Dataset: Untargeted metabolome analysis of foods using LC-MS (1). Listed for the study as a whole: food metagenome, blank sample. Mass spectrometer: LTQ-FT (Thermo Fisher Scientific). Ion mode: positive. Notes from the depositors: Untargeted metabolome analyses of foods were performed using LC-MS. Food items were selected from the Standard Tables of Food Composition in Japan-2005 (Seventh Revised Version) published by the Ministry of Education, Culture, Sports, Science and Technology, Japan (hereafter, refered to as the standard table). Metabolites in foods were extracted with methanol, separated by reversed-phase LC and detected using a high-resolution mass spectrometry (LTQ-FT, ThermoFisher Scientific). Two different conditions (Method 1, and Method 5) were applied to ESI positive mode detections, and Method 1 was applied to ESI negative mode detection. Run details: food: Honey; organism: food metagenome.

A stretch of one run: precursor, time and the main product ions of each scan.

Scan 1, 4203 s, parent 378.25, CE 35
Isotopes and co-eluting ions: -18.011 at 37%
Very strong [> 60 %]	342.8588
Strong [25–60 %]	136.9079 360.8058
Medium [5–25 %]	161.1772 183.1667 232.8707 254.8964 282.7609 323.6788 328.2706 336.9322 346.8841
Weak [≤ 5 %]	289.0343 307.1967

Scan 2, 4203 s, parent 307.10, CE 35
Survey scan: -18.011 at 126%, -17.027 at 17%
Very strong [> 60 %]	289.0808
Strong [25–60 %]	144.9997 261.1060
Medium [5–25 %]	108.9722 126.9218 163.0639 175.2167 199.0925 228.9701 240.9088 252.9102 271.0850 279.1200
Weak [≤ 5 %]	168.7969 191.2389 197.0989 197.9820 203.1582 204.7743 208.9810 221.1291 225.2877 230.8269 245.2928 247.2014 254.0794 262.7237 265.0487

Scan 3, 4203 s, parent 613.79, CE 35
Very strong [> 60 %]	309.3483 516.4339 595.3735
Strong [25–60 %]	440.4441
Medium [5–25 %]	297.3420

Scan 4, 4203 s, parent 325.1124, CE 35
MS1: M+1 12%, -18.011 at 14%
Very strong [> 60 %]	289.9332
Strong [25–60 %]	236.1507 269.1209 270.1943 308.2314
Medium [5–25 %]	215.0311 234.9694 236.8067 259.8459 263.0859 268.0143
Weak [≤ 5 %]	116.9138 247.2154 248.0539 287.0277

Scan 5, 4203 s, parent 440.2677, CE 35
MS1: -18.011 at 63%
Very strong [> 60 %]	422.1556
Strong [25–60 %]	209.1694 349.9859 351.2863 416.7454
Medium [5–25 %]	261.2753 277.0682 278.3120 293.2250 352.2596 374.2348 376.3531 383.8152 394.4837 399.2251 412.2222 423.3031
Weak [≤ 5 %]	236.9504 282.2652 336.3712

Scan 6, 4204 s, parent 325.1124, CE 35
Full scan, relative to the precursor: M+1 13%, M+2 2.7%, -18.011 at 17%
Very strong [> 60 %]	269.3100 289.9328
Strong [25–60 %]	215.2097 270.0897 272.1268 308.3594
Medium [5–25 %]	191.1273 229.0692 233.1317 234.2424 254.0289 259.7496 275.2495 280.1673 282.2266 289.2419 296.7833
Weak [≤ 5 %]	189.1485 199.9148 210.0055 211.8348 214.2371 224.2523 239.0979 250.9620 258.8691 277.2499 278.8191 281.3416 299.2927 306.1811 309.1467

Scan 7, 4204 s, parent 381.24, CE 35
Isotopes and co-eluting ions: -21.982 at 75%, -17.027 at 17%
Very strong [> 60 %]	363.2130
Strong [25–60 %]	291.2693
Medium [5–25 %]	253.2402 267.2009 311.2053 325.1375 327.1339 333.2690 335.2057 345.1669 354.3996 364.2052 366.0873
Weak [≤ 5 %]	175.1123 210.9517 265.0205 269.2501 283.1558 293.1348 299.0581 323.2820 332.2623 338.9555 340.0266

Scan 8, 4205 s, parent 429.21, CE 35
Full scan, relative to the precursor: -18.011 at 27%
Very strong [> 60 %]	293.2017
Strong [25–60 %]	184.9267 355.0023
Medium [5–25 %]	137.1496 203.2491 227.7984 257.1100 298.7459 311.9398 341.3924 358.0842 367.3992 383.0403 411.2210
Weak [≤ 5 %]	214.9326 338.8721

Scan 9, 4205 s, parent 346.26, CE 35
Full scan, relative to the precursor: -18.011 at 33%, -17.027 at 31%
Very strong [> 60 %]	328.2268
Strong [25–60 %]	275.3180 286.3121 310.9146 329.0527
Medium [5–25 %]	144.0120 150.9143 152.9612 157.1534 185.1272 209.2549 221.1288 256.2844 257.1929 273.0908 287.2135 297.2900 301.9828 309.2459 337.3377
Weak [≤ 5 %]	145.0426 178.9614 197.0001 233.2029 250.1074 254.9036

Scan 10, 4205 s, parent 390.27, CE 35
Very strong [> 60 %]	341.2989
Strong [25–60 %]	354.9947 372.9885
Medium [5–25 %]	239.2982 261.9435 285.0067 300.0846 355.7016 359.0524 362.4427 372.1438
Weak [≤ 5 %]	124.8907 254.2911 270.1329 301.2340 304.9562 314.3788 325.1021 326.9565 331.2015 346.0349 353.6967 357.0266 381.2525

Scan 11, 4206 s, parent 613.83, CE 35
Very strong [> 60 %]	595.5491
Strong [25–60 %]	403.0427 415.9279 458.2188 568.2432 577.0698 599.7778
Medium [5–25 %]	326.0169 351.3907 367.1254 369.1329 388.3398 395.0870 445.8288 449.7963 525.4386 541.1314 551.4615 585.6276 594.9216 596.6015
Weak [≤ 5 %]	355.0542

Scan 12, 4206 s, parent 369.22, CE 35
Very strong [> 60 %]	351.2565
Strong [25–60 %]	281.1974 323.1468 333.2772
Medium [5–25 %]	170.7929 179.1408 194.9964 197.1197 213.0797 221.1596 227.0492 251.1786 252.8172 259.8492 267.1572 269.1826 270.9662 285.0447 295.2171 299.2184 309.1886 312.1377 313.2756 315.1738 341.2940 349.2658 351.9863
Weak [≤ 5 %]	163.0721 165.1799 206.9911 222.9408 235.2201 249.2318 254.9633 327.2704 334.3234

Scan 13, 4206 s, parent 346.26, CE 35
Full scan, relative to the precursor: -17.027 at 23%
Very strong [> 60 %]	275.2767 328.2998
Strong [25–60 %]	155.1375 183.1288 289.8845 293.3091 310.8322 329.0930
Medium [5–25 %]	119.1258 135.1388 151.1335 161.0895 163.1842 164.9122 177.1310 185.0172 189.0235 195.1203 199.1378 202.0103 202.7904 215.1872 215.9225 219.7969 223.0364 241.0680 243.0868 244.7289 247.2495 248.9356 256.2565 257.2941 262.2300 272.9136 279.2325 297.1388

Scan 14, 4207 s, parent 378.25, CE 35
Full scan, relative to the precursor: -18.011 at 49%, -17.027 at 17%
Very strong [> 60 %]	360.1529
Strong [25–60 %]	361.0365
Medium [5–25 %]	111.0669 123.0231 126.9966 137.0944 144.9195 147.0619 151.1146 155.0606 162.1738 181.1192 197.0988 198.8252 216.1985 225.2574 265.1384 268.2606 279.0371 285.1072 288.3142 293.3641 295.0964 312.0965 329.7542 343.2753 344.3717 348.8882 369.2795
Weak [≤ 5 %]	263.1964 281.0076 334.2231

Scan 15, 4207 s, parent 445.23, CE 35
Very strong [> 60 %]	398.8171 427.1588
Strong [25–60 %]	326.1954
Medium [5–25 %]	138.0652 169.0039 170.9218 213.2660 227.9980 235.2495 237.1734 255.2145 259.1049 261.0348 265.0511 269.7704 291.9707 293.3414 297.2565 303.2495 315.1271 321.3735 325.1457 335.3081 343.3529 345.1663 351.2200 355.0967 359.4001 361.9971 371.3904 372.0149 373.3617 399.4910 411.0501 414.0465 436.1320

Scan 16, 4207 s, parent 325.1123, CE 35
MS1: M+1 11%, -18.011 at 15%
Very strong [> 60 %]	268.1294 269.2874 289.0203
Strong [25–60 %]	288.3181 307.1393
Medium [5–25 %]	144.9184 162.9048 253.0916 258.7213 271.0305
Weak [≤ 5 %]	126.9594 184.1576 212.9996 216.8551 225.2664 229.0300 243.0811 246.8956

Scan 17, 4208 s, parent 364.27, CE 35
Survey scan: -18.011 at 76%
Very strong [> 60 %]	346.1562 347.1176
Strong [25–60 %]	203.1054 273.8902 275.0602 323.1851
Medium [5–25 %]	113.1460 134.9097 157.1642 175.8803 177.1148 186.0498 209.1955 225.1063 231.1129 262.0671 283.0106 292.2733 295.3397 297.3026 304.2039 305.3494 319.8271 329.1412
Weak [≤ 5 %]	175.1850 251.9837 307.9387

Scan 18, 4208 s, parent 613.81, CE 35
Very strong [> 60 %]	567.8034 590.4565
Strong [25–60 %]	249.2538 523.1078 544.5128 550.2531 554.3724 565.2248 596.6172
Medium [5–25 %]	297.2927 325.1428 383.2243 420.4388 569.7523 572.4033 595.7045

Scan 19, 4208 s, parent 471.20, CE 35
Very strong [> 60 %]	367.2920 425.2184
Strong [25–60 %]	383.2271 409.2105 427.0454 453.2603
Medium [5–25 %]	160.8234 233.2014 255.0434 283.1482 293.2086 339.1519 347.0237 389.0630 391.3203 407.1170 410.9788 412.3913 413.4524 427.6545 435.1962
Weak [≤ 5 %]	184.9090 240.1619 307.0901 309.2841 369.3903 425.8988

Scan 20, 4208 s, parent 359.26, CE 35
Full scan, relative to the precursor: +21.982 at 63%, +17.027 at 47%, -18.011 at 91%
Very strong [> 60 %]	341.2287
Strong [25–60 %]	251.2864
Medium [5–25 %]	247.2653 265.2660 313.3654
Weak [≤ 5 %]	122.9045 178.9946 181.2206 197.8967 214.9115 258.9112 266.1864 270.1362 273.2242 276.1319 277.0094 289.1118 297.9747 342.0934 356.3285

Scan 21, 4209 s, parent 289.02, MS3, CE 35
Very strong [> 60 %]	144.8150 151.3878 178.9020
Strong [25–60 %]	224.9992

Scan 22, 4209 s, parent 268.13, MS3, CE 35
Very strong [> 60 %]	212.1086

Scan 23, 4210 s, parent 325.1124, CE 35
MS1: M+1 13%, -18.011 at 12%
Very strong [> 60 %]	268.1179 269.2334 288.8281
Strong [25–60 %]	307.2532
Medium [5–25 %]	144.8757 258.7277 271.0743
Weak [≤ 5 %]	108.9054 199.0387 217.0149 222.0905 222.9769 246.9157 253.0117

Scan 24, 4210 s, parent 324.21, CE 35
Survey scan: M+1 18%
Very strong [> 60 %]	268.2205
Weak [≤ 5 %]	306.3648

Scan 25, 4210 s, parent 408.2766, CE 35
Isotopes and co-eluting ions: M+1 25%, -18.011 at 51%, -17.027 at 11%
Very strong [> 60 %]	390.2748
Strong [25–60 %]	250.2606
Medium [5–25 %]	253.9376 273.2427 328.3619 355.3946
Weak [≤ 5 %]	359.4067

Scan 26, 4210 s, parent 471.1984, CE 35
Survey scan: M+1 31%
Very strong [> 60 %]	425.2403
Strong [25–60 %]	367.2736 427.3744 453.2800
Medium [5–25 %]	161.1171 279.1646 327.1521 380.2782 383.1958 391.2835 407.4080 409.2345 411.2675 430.2010 435.2841
Weak [≤ 5 %]	156.9646 186.9688 210.8661 271.2733 292.0385 301.0484 309.1424 317.2683 341.1881 362.9223 365.3000 403.1777 452.0156

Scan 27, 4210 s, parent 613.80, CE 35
Very strong [> 60 %]	596.3471
Strong [25–60 %]	215.0011 301.1162 393.2766 424.4978 448.9567 492.2345 519.1612 594.9869
Medium [5–25 %]	302.0237 328.3203 336.0694 367.0004 434.2869 567.3127 595.7049

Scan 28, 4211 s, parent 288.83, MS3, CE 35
Very strong [> 60 %]	126.9799 246.1240 252.8581
Strong [25–60 %]	122.1580
Medium [5–25 %]	211.1864

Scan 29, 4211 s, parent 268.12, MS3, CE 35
Very strong [> 60 %]	212.1390
Medium [5–25 %]	251.9655

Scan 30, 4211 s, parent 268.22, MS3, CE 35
Very strong [> 60 %]	212.1392
Medium [5–25 %]	252.1160

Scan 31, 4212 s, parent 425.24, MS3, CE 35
Very strong [> 60 %]	407.2552
Strong [25–60 %]	147.3211 262.1531 339.5287 347.2632 352.7404
Medium [5–25 %]	276.8043 283.2323 285.2264 293.2211 296.9589 329.1921 334.3795 353.4145 379.4085

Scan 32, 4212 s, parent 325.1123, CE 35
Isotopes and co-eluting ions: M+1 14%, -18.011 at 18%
Very strong [> 60 %]	269.0967 288.9272
Strong [25–60 %]	268.0693 270.9899 307.0018
Medium [5–25 %]	163.0067 246.9620 253.0563 258.7572 288.2333
Weak [≤ 5 %]	159.0270 184.9657 192.8260 223.1234 225.2657 229.2905 240.7559 269.7239 279.0941 283.3141 307.8056

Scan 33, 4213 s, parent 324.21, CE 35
Very strong [> 60 %]	268.0823

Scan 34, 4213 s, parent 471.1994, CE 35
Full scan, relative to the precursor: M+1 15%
Very strong [> 60 %]	425.3391
Strong [25–60 %]	409.2460 427.3423 453.3261
Medium [5–25 %]	161.0784 323.1747 339.2823 347.3502 367.2222 383.3516 391.4306 435.3409
Weak [≤ 5 %]	156.9474 233.1279 234.9996 237.0772 257.9748 293.2479 327.2719 341.2791 345.2939 351.3880 363.2457 365.4397 393.1894 399.2732 407.4192 411.2682 430.1948 443.9251

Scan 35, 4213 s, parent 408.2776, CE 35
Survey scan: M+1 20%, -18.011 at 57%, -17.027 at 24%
Very strong [> 60 %]	390.2126
Medium [5–25 %]	193.1300 213.2367 265.2647 277.1815 312.3817 317.3566 337.3946 351.1548 354.9601 373.0134 381.1320 391.0899
Weak [≤ 5 %]	176.9070 208.8553 211.0026 212.1569 267.7769 291.9352 348.2213 358.8940 364.3569 365.2560 399.6925

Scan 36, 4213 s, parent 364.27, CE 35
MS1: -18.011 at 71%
Very strong [> 60 %]	203.0466 274.1523 275.2065 346.2405
Strong [25–60 %]	109.0323 157.9685 165.1186 181.1709 215.1691 277.7459 281.7306 304.1469 311.2327 318.0706 347.1655
Medium [5–25 %]	119.1523 133.0854 135.0561 305.3788 308.9256 327.7643 328.7236 355.9866 360.8245

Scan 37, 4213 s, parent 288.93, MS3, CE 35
Very strong [> 60 %]	271.0012
Strong [25–60 %]	211.2405
Medium [5–25 %]	137.1835 143.9051 188.8739 193.0628 223.2402 253.2202

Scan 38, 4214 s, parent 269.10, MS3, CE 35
Very strong [> 60 %]	213.1020
Medium [5–25 %]	212.1189

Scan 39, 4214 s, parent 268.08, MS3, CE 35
Very strong [> 60 %]	212.0955

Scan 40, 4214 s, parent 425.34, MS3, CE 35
Very strong [> 60 %]	303.0876 321.4514 369.1725 407.2823
Strong [25–60 %]	171.2257 208.8110 222.3687 262.8671 311.1438 320.8471 323.3077 363.2713 365.3181 381.4674 397.3681
Medium [5–25 %]	199.1322 212.8697 215.0400 264.9322 277.3033 279.4582 285.2538 288.3621 295.3817 319.1231
